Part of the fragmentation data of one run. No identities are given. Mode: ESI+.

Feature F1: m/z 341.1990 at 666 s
> 152.062 (4)
> 339.178 (7)
> 341.199 (100)

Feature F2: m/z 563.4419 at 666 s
> 93.037 (1)
> 95.016 (3)
> 107.055 (1)
> 109.070 (1)
> 119.057 (1)
> 121.072 (1)
> 133.073 (1)
> 135.089 (1)
> 145.075 (1)
> 147.090 (1)
> 149.070 (2)
> 159.091 (1)
> 161.072 (1)
> 285.209 (1)
> 307.191 (12)
> 308.194 (3)
> 560.519 (11)
> 561.522 (3)
> 563.441 (100)

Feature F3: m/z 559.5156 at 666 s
> 95.016 (3)
> 107.054 (1)
> 121.072 (1)
> 133.074 (1)
> 145.075 (1)
> 149.070 (2)
> 157.075 (1)
> 161.070 (1)
> 285.207 (1)
> 307.191 (11)
> 308.192 (1)
> 325.203 (1)
> 559.515 (100)

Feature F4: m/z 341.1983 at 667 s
> 105.042 (6)
> 133.073 (7)
> 150.063 (6)
> 157.075 (8)
> 159.090 (6)
> 205.989 (6)
> 339.175 (11)
> 341.198 (100)

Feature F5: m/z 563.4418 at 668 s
> 95.016 (4)
> 107.055 (1)
> 121.072 (1)
> 131.058 (1)
> 133.074 (1)
> 135.090 (1)
> 145.075 (1)
> 147.091 (1)
> 149.070 (2)
> 157.076 (1)
> 159.092 (1)
> 161.069 (1)
> 173.111 (1)
> 197.114 (1)
> 285.209 (1)
> 307.191 (12)
> 308.194 (3)
> 559.516 (1)
> 560.518 (33)
> 561.522 (9)
> 563.441 (100)

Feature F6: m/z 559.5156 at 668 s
> 95.016 (1)
> 121.071 (1)
> 149.072 (1)
> 307.191 (4)
> 559.516 (100)

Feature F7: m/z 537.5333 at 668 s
> 281.282 (18)
> 282.265 (100)
> 283.268 (24)
> 299.292 (19)
> 300.300 (4)

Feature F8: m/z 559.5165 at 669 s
> 307.191 (1)
> 559.516 (100)

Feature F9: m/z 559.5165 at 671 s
> 95.014 (1)
> 149.070 (1)
> 307.193 (1)
> 325.202 (1)
> 557.516 (1)
> 559.515 (100)

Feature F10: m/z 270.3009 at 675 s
> 97.068 (3)
> 102.096 (2)
> 114.098 (2)
> 156.151 (3)
> 184.183 (3)
> 186.200 (43)
> 187.204 (9)
> 226.234 (20)
> 227.241 (6)
> 254.230 (4)
> 268.250 (3)
> 270.301 (100)

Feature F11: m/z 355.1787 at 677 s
> 287.108 (6)
> 353.141 (5)
> 355.178 (100)

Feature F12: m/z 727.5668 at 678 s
> 149.107 (2)
> 315.171 (2)
> 319.177 (64)
> 320.181 (13)
> 383.354 (2)
> 588.538 (3)
> 685.436 (20)
> 686.441 (10)
> 687.441 (2)
> 724.593 (1)
> 725.586 (1)
> 727.565 (100)

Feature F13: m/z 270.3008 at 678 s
> 97.068 (3)
> 102.094 (3)
> 142.139 (3)
> 145.075 (3)
> 184.182 (3)
> 186.201 (32)
> 187.204 (4)
> 226.235 (24)
> 227.238 (5)
> 254.235 (3)
> 268.246 (6)
> 270.300 (100)

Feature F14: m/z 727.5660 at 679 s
> 161.109 (2)
> 319.177 (80)
> 320.181 (14)
> 321.185 (2)
> 349.191 (2)
> 383.357 (3)
> 589.531 (2)
> 685.438 (23)
> 686.438 (10)
> 703.448 (2)
> 724.650 (3)
> 725.558 (2)
> 725.629 (2)
> 727.567 (100)

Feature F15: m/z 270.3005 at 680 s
> 184.182 (3)
> 186.199 (35)
> 187.205 (4)
> 226.234 (16)
> 227.239 (3)
> 230.124 (4)
> 268.250 (7)
> 270.300 (100)

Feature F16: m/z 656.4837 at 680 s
> 147.087 (1)
> 218.182 (1)
> 226.933 (1)
> 231.177 (1)
> 341.197 (1)
> 369.354 (1)
> 515.346 (1)
> 515.858 (1)
> 516.354 (1)
> 588.528 (2)
> 589.530 (2)
> 601.466 (1)
> 631.684 (1)
> 653.547 (8)
> 654.497 (1)
> 654.553 (6)
> 654.632 (1)
> 656.484 (100)

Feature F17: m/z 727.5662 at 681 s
> 104.076 (3)
> 175.125 (3)
> 196.076 (3)
> 229.176 (2)
> 315.188 (2)
> 319.177 (79)
> 320.178 (18)
> 331.180 (2)
> 333.189 (2)
> 349.189 (6)
> 381.345 (3)
> 383.361 (4)
> 428.372 (2)
> 685.438 (36)
> 686.441 (11)
> 687.443 (3)
> 724.599 (3)
> 724.641 (3)
> 725.541 (2)
> 725.604 (2)
> 727.565 (100)

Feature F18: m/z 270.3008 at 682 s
> 100.081 (3)
> 102.094 (2)
> 186.199 (39)
> 187.203 (2)
> 226.233 (19)
> 228.240 (3)
> 256.246 (2)
> 268.248 (2)
> 270.301 (100)

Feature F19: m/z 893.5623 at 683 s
> 539.240 (100)
> 540.242 (41)
> 541.244 (7)
> 542.254 (2)
> 583.228 (2)
> 614.244 (2)
> 615.257 (20)
> 616.262 (12)
> 893.559 (34)

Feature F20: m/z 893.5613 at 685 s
> 539.239 (100)
> 540.243 (39)
> 541.249 (9)
> 583.227 (4)
> 614.240 (2)
> 615.257 (24)
> 616.260 (9)
> 893.562 (28)

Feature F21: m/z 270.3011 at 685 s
> 83.051 (3)
> 102.093 (2)
> 105.038 (3)
> 186.200 (37)
> 187.203 (3)
> 226.235 (21)
> 227.241 (6)
> 256.247 (3)
> 270.301 (100)

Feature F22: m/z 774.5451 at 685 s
> 97.066 (7)
> 120.936 (19)
> 121.072 (7)
> 145.971 (7)
> 163.984 (58)
> 176.970 (7)
> 182.058 (10)
> 184.055 (8)
> 307.288 (22)
> 308.290 (7)
> 312.261 (5)
> 383.355 (8)
> 405.258 (5)
> 409.378 (5)
> 414.265 (7)
> 445.257 (9)
> 463.219 (23)
> 464.209 (7)
> 611.542 (12)
> 633.523 (31)
> 634.526 (14)
> 731.499 (71)
> 732.503 (33)
> 733.499 (6)
> 771.635 (15)
> 772.573 (53)
> 772.633 (16)
> 774.544 (100)

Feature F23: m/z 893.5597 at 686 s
> 538.230 (2)
> 539.238 (100)
> 540.243 (41)
> 541.244 (9)
> 583.229 (4)
> 614.248 (3)
> 615.257 (23)
> 616.259 (12)
> 893.559 (32)

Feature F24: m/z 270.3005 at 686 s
> 83.052 (3)
> 102.094 (2)
> 158.170 (2)
> 184.182 (3)
> 186.198 (47)
> 187.199 (3)
> 226.234 (22)
> 227.239 (3)
> 230.122 (4)
> 268.251 (5)
> 270.300 (100)

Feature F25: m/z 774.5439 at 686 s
> 97.033 (8)
> 120.936 (21)
> 145.972 (10)
> 163.984 (60)
> 175.125 (8)
> 196.072 (8)
> 203.161 (8)
> 307.286 (23)
> 308.295 (12)
> 347.243 (7)
> 383.359 (7)
> 414.268 (8)
> 427.247 (5)
> 445.262 (8)
> 463.217 (22)
> 464.218 (11)
> 611.540 (14)
> 612.530 (5)
> 633.517 (21)
> 634.527 (13)
> 635.523 (6)
> 651.539 (6)
> 731.498 (100)
> 732.504 (35)
> 733.497 (13)
> 771.587 (17)
> 772.577 (51)
> 774.539 (71)

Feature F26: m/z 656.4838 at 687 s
> 103.010 (2)
> 289.166 (2)
> 336.316 (3)
> 341.197 (3)
> 354.342 (1)
> 355.216 (2)
> 356.343 (1)
> 371.182 (1)
> 400.314 (1)
> 515.347 (3)
> 524.131 (1)
> 653.552 (7)
> 654.548 (5)
> 656.484 (100)

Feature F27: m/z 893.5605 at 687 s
> 539.240 (100)
> 540.243 (33)
> 541.245 (6)
> 583.231 (3)
> 614.251 (3)
> 615.257 (22)
> 616.261 (7)
> 893.561 (28)

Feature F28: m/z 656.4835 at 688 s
> 277.090 (1)
> 289.162 (5)
> 293.128 (2)
> 336.316 (4)
> 337.324 (3)
> 339.189 (1)
> 341.206 (2)
> 354.325 (1)
> 377.145 (1)
> 400.317 (3)
> 515.365 (1)
> 573.251 (1)
> 653.550 (5)
> 654.558 (5)
> 654.664 (2)
> 656.483 (100)

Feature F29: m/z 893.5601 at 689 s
> 539.240 (100)
> 540.241 (39)
> 541.244 (8)
> 583.232 (2)
> 614.253 (3)
> 615.259 (20)
> 616.262 (8)
> 617.266 (2)
> 893.561 (24)

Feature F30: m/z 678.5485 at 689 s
> 121.073 (1)
> 123.054 (1)
> 150.066 (2)
> 165.068 (1)
> 203.164 (1)
> 220.145 (1)
> 331.249 (2)
> 358.298 (19)
> 359.303 (3)
> 360.312 (2)
> 376.310 (1)
> 407.277 (1)
> 422.300 (35)
> 423.306 (11)
> 424.298 (3)
> 425.295 (1)
> 473.429 (1)
> 541.451 (1)
> 614.550 (36)
> 615.552 (13)
> 616.558 (2)
> 617.569 (1)
> 663.517 (1)
> 675.515 (1)
> 675.586 (2)
> 676.543 (2)
> 676.591 (1)
> 678.548 (100)

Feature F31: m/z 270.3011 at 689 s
> 83.051 (3)
> 168.055 (2)
> 186.200 (40)
> 187.203 (3)
> 226.235 (21)
> 227.239 (5)
> 254.231 (4)
> 268.247 (3)
> 270.302 (100)

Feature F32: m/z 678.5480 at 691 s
> 136.044 (2)
> 150.064 (1)
> 158.939 (1)
> 164.081 (1)
> 206.136 (1)
> 290.236 (1)
> 331.255 (2)
> 358.299 (14)
> 359.303 (4)
> 360.311 (2)
> 361.230 (1)
> 361.322 (1)
> 407.270 (1)
> 422.299 (38)
> 423.302 (10)
> 424.304 (2)
> 614.549 (29)
> 615.552 (14)
> 616.555 (2)
> 617.549 (1)
> 675.596 (1)
> 676.535 (1)
> 678.548 (100)

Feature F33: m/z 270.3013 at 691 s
> 97.069 (3)
> 105.038 (6)
> 114.100 (3)
> 156.152 (4)
> 158.162 (2)
> 184.186 (5)
> 186.200 (28)
> 187.204 (9)
> 226.235 (21)
> 227.237 (2)
> 254.231 (2)
> 270.301 (100)

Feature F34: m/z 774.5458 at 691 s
> 83.050 (6)
> 120.937 (33)
> 135.089 (8)
> 145.969 (11)
> 163.984 (85)
> 182.059 (7)
> 208.072 (6)
> 307.288 (25)
> 371.252 (6)
> 414.268 (6)
> 445.260 (10)
> 463.215 (27)
> 490.342 (7)
> 519.393 (6)
> 611.540 (12)
> 612.532 (8)
> 633.519 (30)
> 634.526 (8)
> 635.530 (7)
> 645.499 (8)
> 651.531 (9)
> 731.505 (71)
> 732.506 (45)
> 733.502 (19)
> 771.616 (36)
> 772.573 (100)
> 772.642 (38)
> 774.545 (90)

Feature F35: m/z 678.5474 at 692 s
> 109.073 (1)
> 136.046 (2)
> 178.096 (1)
> 220.149 (2)
> 248.180 (1)
> 279.212 (1)
> 331.252 (1)
> 332.247 (1)
> 339.237 (1)
> 358.299 (17)
> 359.304 (4)
> 360.320 (1)
> 361.314 (1)
> 383.363 (1)
> 422.241 (1)
> 422.300 (36)
> 423.305 (8)
> 424.302 (2)
> 541.464 (1)
> 614.548 (28)
> 615.554 (12)
> 616.561 (3)
> 663.543 (1)
> 675.580 (2)
> 676.363 (1)
> 676.562 (1)
> 678.549 (100)

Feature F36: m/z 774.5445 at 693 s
> 120.937 (16)
> 133.074 (6)
> 145.976 (8)
> 163.984 (47)
> 176.971 (7)
> 182.057 (14)
> 184.051 (15)
> 196.074 (12)
> 208.072 (9)
> 307.289 (14)
> 347.247 (7)
> 355.058 (6)
> 365.259 (7)
> 414.275 (8)
> 463.222 (20)
> 464.224 (12)
> 519.363 (5)
> 611.547 (12)
> 633.521 (28)
> 634.527 (19)
> 635.555 (5)
> 651.530 (6)
> 731.503 (79)
> 732.504 (48)
> 733.506 (13)
> 771.596 (25)
> 772.574 (86)
> 774.546 (100)

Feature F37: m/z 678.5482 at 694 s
> 109.070 (1)
> 136.046 (1)
> 147.089 (1)
> 150.062 (2)
> 178.096 (3)
> 206.130 (2)
> 217.177 (1)
> 220.149 (2)
> 331.262 (2)
> 358.298 (23)
> 359.299 (5)
> 360.309 (5)
> 370.344 (2)
> 376.311 (1)
> 383.363 (4)
> 422.299 (50)
> 423.302 (11)
> 424.304 (2)
> 600.534 (1)
> 614.549 (42)
> 615.550 (14)
> 616.547 (1)
> 617.481 (2)
> 675.494 (1)
> 676.423 (2)
> 676.481 (1)
> 676.556 (2)
> 678.547 (100)

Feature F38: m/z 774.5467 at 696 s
> 120.937 (24)
> 121.072 (8)
> 129.042 (6)
> 135.090 (6)
> 145.973 (18)
> 163.985 (48)
> 184.051 (11)
> 196.075 (19)
> 221.101 (6)
> 307.288 (15)
> 313.173 (6)
> 331.254 (8)
> 363.211 (6)
> 371.255 (6)
> 445.269 (8)
> 463.216 (14)
> 464.224 (6)
> 611.545 (11)
> 633.521 (42)
> 634.525 (18)
> 635.529 (6)
> 651.531 (7)
> 731.503 (89)
> 732.504 (49)
> 733.514 (9)
> 771.597 (35)
> 772.574 (100)
> 774.544 (96)

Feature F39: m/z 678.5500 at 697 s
> 158.936 (4)
> 176.993 (5)
> 190.144 (5)
> 220.149 (8)
> 293.120 (9)
> 296.167 (5)
> 358.295 (23)
> 359.295 (4)
> 360.318 (4)
> 367.278 (4)
> 422.300 (41)
> 423.299 (18)
> 611.491 (7)
> 614.549 (32)
> 615.551 (11)
> 616.555 (6)
> 663.530 (4)
> 675.500 (9)
> 676.550 (9)
> 678.547 (100)

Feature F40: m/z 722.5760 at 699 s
> 152.039 (2)
> 184.049 (2)
> 189.141 (1)
> 201.144 (1)
> 203.160 (2)
> 268.947 (1)
> 315.182 (2)
> 341.199 (2)
> 343.212 (2)
> 374.293 (12)
> 375.299 (3)
> 376.303 (2)
> 438.296 (35)
> 439.295 (5)
> 440.292 (3)
> 448.330 (2)
> 587.556 (1)
> 590.548 (3)
> 658.575 (22)
> 659.578 (12)
> 660.571 (3)
> 685.435 (13)
> 686.434 (2)
> 719.534 (5)
> 719.613 (3)
> 720.526 (2)
> 720.594 (2)
> 722.575 (100)

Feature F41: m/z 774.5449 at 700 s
> 109.069 (6)
> 120.936 (15)
> 133.074 (7)
> 163.983 (38)
> 200.133 (6)
> 307.286 (14)
> 363.207 (6)
> 365.259 (6)
> 414.269 (8)
> 429.368 (6)
> 445.257 (8)
> 463.219 (13)
> 464.223 (5)
> 611.533 (6)
> 633.517 (38)
> 634.530 (12)
> 651.529 (7)
> 731.500 (82)
> 732.501 (48)
> 733.512 (15)
> 734.508 (5)
> 742.523 (5)
> 743.044 (6)
> 771.368 (5)
> 771.621 (31)
> 772.575 (100)
> 772.628 (45)
> 774.546 (71)

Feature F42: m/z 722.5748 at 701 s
> 97.068 (2)
> 123.089 (2)
> 152.042 (1)
> 161.109 (2)
> 333.193 (2)
> 349.199 (1)
> 374.293 (15)
> 375.298 (3)
> 427.192 (1)
> 438.294 (25)
> 439.298 (8)
> 440.285 (2)
> 587.533 (1)
> 588.535 (2)
> 590.540 (2)
> 658.575 (20)
> 659.580 (8)
> 660.580 (2)
> 685.438 (6)
> 686.439 (4)
> 719.530 (3)
> 720.500 (2)
> 720.544 (2)
> 720.639 (1)
> 722.574 (100)

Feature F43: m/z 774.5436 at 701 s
> 97.069 (6)
> 104.077 (5)
> 120.937 (25)
> 163.984 (43)
> 184.050 (19)
> 208.079 (10)
> 307.294 (11)
> 308.290 (5)
> 347.244 (5)
> 355.064 (5)
> 361.259 (4)
> 371.243 (5)
> 429.366 (6)
> 463.218 (13)
> 464.224 (5)
> 611.532 (5)
> 612.530 (5)
> 631.435 (6)
> 633.518 (27)
> 634.524 (16)
> 709.566 (9)
> 731.504 (64)
> 732.504 (31)
> 733.503 (4)
> 771.590 (24)
> 771.682 (5)
> 772.572 (100)
> 774.546 (56)

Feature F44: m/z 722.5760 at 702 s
> 104.074 (3)
> 184.057 (1)
> 279.108 (1)
> 358.289 (1)
> 361.299 (1)
> 374.294 (11)
> 375.237 (1)
> 375.303 (2)
> 384.366 (2)
> 423.281 (1)
> 438.296 (29)
> 439.303 (8)
> 501.468 (2)
> 587.531 (1)
> 655.484 (2)
> 658.575 (19)
> 659.579 (10)
> 660.586 (2)
> 685.438 (10)
> 686.430 (3)
> 719.519 (1)
> 719.586 (2)
> 720.554 (4)
> 720.628 (1)
> 720.820 (1)
> 722.576 (100)

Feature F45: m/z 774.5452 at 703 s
> 120.936 (21)
> 145.972 (5)
> 147.090 (6)
> 163.985 (42)
> 184.052 (6)
> 204.161 (5)
> 208.074 (8)
> 273.244 (5)
> 307.290 (15)
> 347.246 (6)
> 371.254 (6)
> 389.256 (5)
> 414.269 (6)
> 427.250 (6)
> 445.263 (7)
> 463.217 (11)
> 464.225 (5)
> 611.537 (11)
> 633.522 (25)
> 634.519 (8)
> 710.574 (6)
> 731.500 (54)
> 732.500 (27)
> 733.509 (7)
> 771.606 (20)
> 772.574 (100)
> 772.638 (28)
> 774.543 (48)

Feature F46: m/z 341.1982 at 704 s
> 93.033 (7)
> 204.044 (6)
> 339.183 (14)
> 341.197 (100)

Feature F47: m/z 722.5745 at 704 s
> 121.071 (3)
> 123.051 (3)
> 189.146 (3)
> 255.199 (3)
> 370.360 (3)
> 374.296 (3)
> 375.299 (3)
> 376.307 (3)
> 384.362 (4)
> 387.218 (3)
> 389.184 (3)
> 438.298 (44)
> 439.300 (13)
> 440.296 (4)
> 658.575 (20)
> 659.501 (3)
> 659.580 (13)
> 660.572 (3)
> 685.435 (26)
> 686.455 (3)
> 719.515 (4)
> 720.614 (3)
> 722.576 (100)

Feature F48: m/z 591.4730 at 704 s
> 95.015 (3)
> 107.054 (2)
> 131.057 (2)
> 149.069 (2)
> 213.144 (1)
> 307.192 (11)
> 308.197 (3)
> 310.300 (1)
> 356.378 (2)
> 520.248 (2)
> 588.546 (9)
> 589.390 (2)
> 589.434 (2)
> 589.543 (2)
> 591.474 (100)

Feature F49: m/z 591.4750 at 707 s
> 95.016 (3)
> 95.054 (1)
> 107.054 (1)
> 119.054 (1)
> 149.071 (1)
> 161.072 (1)
> 163.088 (1)
> 171.089 (1)
> 307.192 (16)
> 307.253 (1)
> 308.195 (3)
> 309.205 (1)
> 310.297 (1)
> 588.549 (4)
> 589.359 (1)
> 589.397 (1)
> 589.560 (1)
> 591.474 (100)

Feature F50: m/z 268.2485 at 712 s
> 69.033 (9)
> 95.052 (12)
> 158.154 (9)
> 184.183 (10)
> 186.201 (100)
> 226.234 (71)
> 227.236 (18)
> 268.250 (22)

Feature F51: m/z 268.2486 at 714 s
> 83.052 (14)
> 184.183 (10)
> 186.201 (94)
> 226.236 (100)
> 268.248 (10)

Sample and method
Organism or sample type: Sarcophyton glaucum
Acquired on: maXis
Preparation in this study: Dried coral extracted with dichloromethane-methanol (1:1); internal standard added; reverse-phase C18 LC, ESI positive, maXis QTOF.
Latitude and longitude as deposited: 7.26 N, 134.52 E
Material: soft coral tissue, dried
Method: C18 reverse phase, ESI positive, maXis
Extract: dichloromethane-methanol (1:1)
Genotype: clade F
Title: Sarcophyton coral samples from Palau
Accession: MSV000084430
